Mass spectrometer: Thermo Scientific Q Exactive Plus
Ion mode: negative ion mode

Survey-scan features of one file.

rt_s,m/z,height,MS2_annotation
19,89.0245,1.3e6,
24,89.0245,1.2e6,
24,89.0245,1.4e6,
29,89.0246,1.3e6,
33,89.0245,1.4e6,
36,89.0245,1.3e6,
39,289.9494,1.6e6,
39,386.9397,1.5e7,
39,500.9203,4.5e6,
39,130.9838,4.2e6,
39,502.9182,2.7e6,
39,501.9214,2.7e6,
39,472.9252,1.4e6,
40,158.9787,5.6e7,
40,402.9172,2.5e7,
40,516.8978,9.1e6,
40,159.9794,6.7e6,
40,114.9887,4.9e6,
40,646.8558,1.6e6,
40,618.8606,1.4e6,
40,630.8780,1.4e6,
40,760.8581,1.3e6,
40,761.8590,1.2e6,
41,272.9593,6.8e7,
41,288.9368,3.8e7,
41,174.9563,3.7e7,
41,418.8949,1.2e7,
41,304.9144,8.9e6,
41,532.8754,8.4e6,
41,548.8531,2.9e6,
41,244.9643,2.5e6,
41,146.9614,2.0e6,
41,434.8723,2.0e6,
41,762.8575,1.4e6,
41,276.9542,1.3e6,
41,776.8364,1.3e6,
41,662.8334,1.2e6,
43,259.0790,1.3e7,
43,96.9602,9.9e6,
43,307.1516,8.9e6,C12H23N2O7-
43,145.0985,5.5e6,
43,161.0934,1.8e6,
43,154.0624,9.0e6,
43,173.1047,6.5e6,C6H14N4O2 [M-H]-
44,128.9597,4.1e7,
44,130.9579,2.9e6,
46,145.0620,3.2e7,
46,104.0354,1.8e7,
46,118.0510,1.3e7,
46,131.0463,5.1e6,
46,284.0990,2.4e6,
46,127.0514,1.6e6,
46,207.9689,1.2e6,
46,124.0074,2.4e8,
46,132.0303,7.5e7,C4H7NO4 [M-H]-
46,249.0222,2.1e7,
46,174.0885,2.0e7,
46,286.9781,1.8e7,
46,131.0827,1.5e7,
46,88.0404,6.8e6,
46,299.1033,5.7e6,
46,197.9401,5.2e6,
46,210.0653,4.1e6,
46,271.0043,3.5e6,
46,309.0165,3.4e6,
46,288.9748,2.3e6,
46,253.0567,1.8e6,
46,167.0133,1.7e6,
46,125.0068,1.7e6,
46,212.0624,1.4e6,
46,243.0183,1.3e6,
47,215.0330,2.0e8,
47,146.0459,1.3e8,C5H8NO4-
47,195.0512,2.3e7,
47,128.0354,1.1e7,
47,124.9914,1.0e7,
47,102.0561,9.6e6,
47,155.0021,9.1e6,
47,304.0710,9.0e6,
47,377.0858,6.1e6,
47,245.0436,4.7e6,
47,466.1238,3.5e6,
47,247.0592,3.4e6,
47,110.9853,3.4e6,
47,326.1095,3.1e6,
47,298.1144,2.8e6,
47,318.0503,2.7e6,
47,291.0489,2.5e6,
47,207.0513,2.1e6,
47,196.0287,2.0e6,
47,155.0463,2.0e6,
47,168.9814,1.8e6,
47,219.9786,1.8e6,
47,108.9019,1.8e6,
47,233.0781,1.6e6,
47,227.1153,1.4e6,
47,488.1624,1.3e6,
47,110.8990,1.2e6,
47,356.0063,1.2e6,
47,175.0726,1.2e6,
